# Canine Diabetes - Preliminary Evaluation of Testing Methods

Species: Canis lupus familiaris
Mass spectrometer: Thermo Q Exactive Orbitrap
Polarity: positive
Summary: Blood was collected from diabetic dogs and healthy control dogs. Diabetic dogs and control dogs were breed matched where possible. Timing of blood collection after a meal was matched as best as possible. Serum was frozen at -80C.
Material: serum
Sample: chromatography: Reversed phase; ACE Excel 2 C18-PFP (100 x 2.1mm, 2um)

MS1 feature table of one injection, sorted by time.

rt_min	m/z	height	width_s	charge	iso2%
6.88	273.059	5.5e5	3	-	-
6.88	137.046	3.3e5	3	-	-
6.88	122.096	3.1e5	7	1	-
6.88	214.143	2.6e5	3	-	-
6.88	210.112	2.4e5	10	1	-
6.88	210.562	2.4e5	2	-	-
6.88	176.128	2.1e5	3	-	-
6.90	100.029	3.6e5	82	-	-
6.90	77.999	1.5e5	4	-	-
6.91	111.044	2.0e5	3	-	-
6.91	83.517	1.3e5	6	-	-
6.91	218.984	1.3e5	80	-	-
6.92	207.087	3.0e5	5	-	-
6.92	212.206	2.9e5	13	-	-
6.92	129.055	2.5e5	4	-	-
6.92	230.138	1.0e5	3	-	-
6.92	137.096	9.4e4	9	-	-
6.94	173.128	7.3e5	3	-	-
6.94	183.099	6.6e5	3	-	-
6.94	143.106	4.3e5	4	-	-
6.94	229.069	3.4e5	3	-	-
6.94	91.024	2.8e5	245	-	-
6.94	125.096	1.2e5	4	-	-
6.94	178.053	1.1e5	4	-	-
6.94	150.058	9.8e4	3	-	-
6.94	123.044	8.4e4	4	-	-
6.94	82.019	8.2e4	21	-	-
6.94	149.530	8.2e4	3	-	-
6.97	99.014	3.0e5	64	-	-
6.97	311.123	2.3e5	3	-	-
6.97	155.557	2.1e5	3	-	-
6.97	141.807	1.6e5	9	-	-
6.97	176.070	1.4e5	4	-	-
6.97	90.549	1.2e5	23	-	-
6.97	253.115	1.2e5	3	-	-
6.97	188.128	9.1e4	3	-	-
6.97	73.532	8.0e4	42	-	-
6.98	214.129	1.1e5	3	-	-
6.99	160.097	9.6e5	3	-	-
6.99	82.022	3.8e5	33	-	-
6.99	181.072	2.4e5	3	-	-
6.99	140.552	1.1e5	4	-	-
7.00	263.084	8.3e5	3	-	-
7.00	178.122	5.0e5	10	1	-
7.00	195.113	2.5e5	3	-	-
7.00	231.170	1.6e5	3	-	-
7.02	134.044	1.6e5	3	-	-
7.03	77.999	1.5e5	7	-	-
7.03	171.112	1.1e5	4	-	-
7.04	312.129	5.9e5	2	-	-
7.04	134.036	5.8e5	3	-	-
7.04	129.055	3.2e5	3	-	-
7.04	122.528	1.6e5	3	-	-
7.04	101.060	1.6e5	53	-	-
7.04	248.131	1.3e5	3	-	-
7.04	147.065	1.3e5	3	-	-
7.04	188.128	1.2e5	3	-	-
7.05	82.022	4.1e5	3	-	-
7.05	284.206	3.9e5	3	-	-
7.05	208.133	1.8e5	5	-	-
7.05	139.052	1.1e5	2	-	-
7.07	214.143	6.4e5	3	-	-
7.07	136.073	2.3e5	3	-	-
7.08	165.541	4.6e5	3	-	-
7.08	154.033	2.2e5	3	-	-
7.08	90.977	1.5e5	81	-	-
7.08	107.049	1.2e5	2	-	-
7.08	308.117	1.0e5	4	-	-
7.08	232.057	9.0e4	2	-	-
7.08	277.103	8.1e4	3	-	-
7.09	113.060	7.2e5	3	-	-
7.09	140.552	3.4e5	3	-	-
7.09	126.039	3.1e5	3	-	-
7.09	142.086	3.0e5	3	-	-
7.09	77.999	1.7e5	4	-	-
7.09	135.044	9.4e4	4	-	-
7.09	72.081	8.9e4	4	-	-
7.09	182.080	8.1e4	6	-	-
7.11	156.042	1.9e5	77	-	-
7.11	91.524	1.6e5	91	-	-
7.11	229.118	1.3e5	3	-	-
7.11	244.154	1.1e5	4	-	-
7.11	152.947	9.7e4	79	-	-
7.12	194.078	4.1e5	3	-	-
7.12	172.096	3.6e5	3	-	-
7.12	97.514	3.3e5	97	-	-
7.12	90.507	1.3e5	13	-	-
7.12	217.154	8.6e4	3	-	-
7.12	201.110	7.8e4	4	-	-
7.14	230.138	2.8e5	3	-	-
7.14	247.128	2.3e5	3	1	-
7.15	158.096	2.4e5	5	1	-
7.15	83.517	1.7e5	13	-	-
7.16	261.144	5.2e5	3	-	-
7.18	255.133	7.0e5	3	-	-
7.18	275.110	3.1e5	3	-	-
7.18	237.123	2.8e5	3	-	-
7.18	270.154	2.1e5	3	-	-
7.18	253.128	1.7e5	3	-	-
7.18	189.102	1.3e5	3	-	-
7.19	236.095	7.4e5	3	1	-
7.19	231.170	5.3e5	3	-	-
7.19	130.050	1.6e5	4	-	-
7.19	158.038	1.1e5	3	-	-
7.19	178.551	9.8e4	3	-	-
7.19	258.076	9.1e4	3	-	-
7.19	138.091	7.9e4	4	-	-
7.23	203.091	1.7e5	3	-	-
7.24	181.083	1.9e5	4	-	-
7.24	141.091	1.7e5	9	-	-
7.24	241.014	1.0e5	3	-	-
7.24	143.070	9.3e4	8	-	-
7.25	298.005	3.8e5	3	-	-
7.25	144.081	2.5e5	3	-	-
7.25	250.109	1.0e5	5	-	-
7.26	192.069	6.3e5	3	-	-
7.26	144.065	1.3e5	4	-	-
7.28	92.522	5.6e5	208	-	-
7.28	77.999	1.6e5	11	-	-
7.28	83.517	1.6e5	7	-	-
7.28	102.091	1.2e5	31	-	-
7.31	154.990	4.8e5	277	-	-
7.31	146.980	2.9e5	18	1	-
7.31	102.006	1.7e5	16	-	-
7.31	244.154	1.4e5	3	-	-
7.31	90.506	1.1e5	7	-	-
7.31	90.503	1.1e5	24	-	-
7.31	193.973	1.1e5	63	1	-
7.31	255.943	9.5e4	75	-	-
7.32	328.232	2.5e5	3	-	-
7.32	127.039	1.7e5	4	-	-
7.32	166.120	1.0e5	3	-	-
7.32	73.532	9.3e4	25	-	-
7.32	152.070	8.1e4	3	-	-
7.33	114.128	1.7e5	3	-	-
7.33	83.517	1.5e5	5	-	-
7.33	139.123	8.4e4	3	-	-
7.34	192.138	6.1e5	5	1	-
7.34	102.060	1.7e5	7	-	-
7.34	223.094	1.0e5	4	-	-
7.36	232.154	5.7e5	3	-	-
7.37	302.195	9.1e5	2	-	-
7.37	225.109	1.9e5	16	-	-
7.37	90.506	1.3e5	16	-	-
7.40	97.991	5.4e5	281	-	-
7.40	195.065	1.6e5	3	-	-
7.40	109.042	1.2e5	24	-	-
7.41	367.149	4.4e5	3	1	-
7.41	258.169	2.7e5	3	-	-
7.42	143.073	6.4e5	2	-	-
7.42	171.993	5.9e5	316	-	-
7.42	192.069	3.2e5	3	-	-
7.42	188.128	3.1e5	3	-	-
7.42	189.525	2.7e5	2	-	-
7.42	160.075	2.6e5	4	-	-
7.42	180.519	2.5e5	3	-	-
7.42	201.033	2.2e5	3	-	-
7.42	210.110	1.3e5	4	-	-
7.42	253.164	8.9e4	3	-	-
7.42	275.146	8.0e4	3	-	-
7.43	232.154	9.2e5	3	-	-
7.43	144.081	6.2e5	4	1	-
7.43	184.075	3.3e5	3	1	-
7.43	314.180	3.0e5	3	-	-
7.43	241.154	2.4e5	3	-	-
7.43	126.057	1.1e5	4	-	-
7.43	279.079	1.1e5	3	-	-
7.43	375.140	1.0e5	2	-	-
7.45	319.135	2.3e5	3	-	-
7.45	186.018	1.6e5	79	-	-
7.46	136.112	4.1e5	4	-	-
7.46	223.107	2.8e5	3	-	-
7.46	231.170	2.5e5	3	-	-
7.46	152.070	2.3e5	3	-	-
7.46	174.112	1.7e5	3	-	-
7.47	152.036	9.6e5	3	-	-
7.47	209.128	2.5e5	2	-	-
7.47	140.528	2.4e5	3	-	-
7.47	232.117	1.3e5	3	-	-
7.47	182.115	9.7e4	3	-	-
7.47	172.133	9.6e4	6	-	-
7.49	204.123	3.4e5	3	-	-
7.49	132.081	2.1e5	6	-	-
7.50	170.081	1.7e5	5	-	-
7.50	130.509	1.6e5	66	-	-
7.50	207.112	1.4e5	3	-	-
7.51	229.118	6.0e5	3	-	-
7.51	131.107	2.7e5	9	-	-
7.51	194.175	2.2e5	9	1	-
7.51	183.113	8.1e4	2	-	-
7.53	349.183	7.6e5	3	1	-
7.53	327.200	6.0e5	3	-	-
7.53	197.128	2.8e5	3	-	-
7.53	117.091	2.1e5	9	-	-
7.53	166.144	2.1e5	9	-	-
7.53	83.517	1.6e5	6	-	-
7.53	243.182	1.5e5	5	-	-
7.53	90.548	1.1e5	12	-	-
7.53	158.117	9.4e4	11	-	-
7.53	82.019	8.4e4	12	-	-
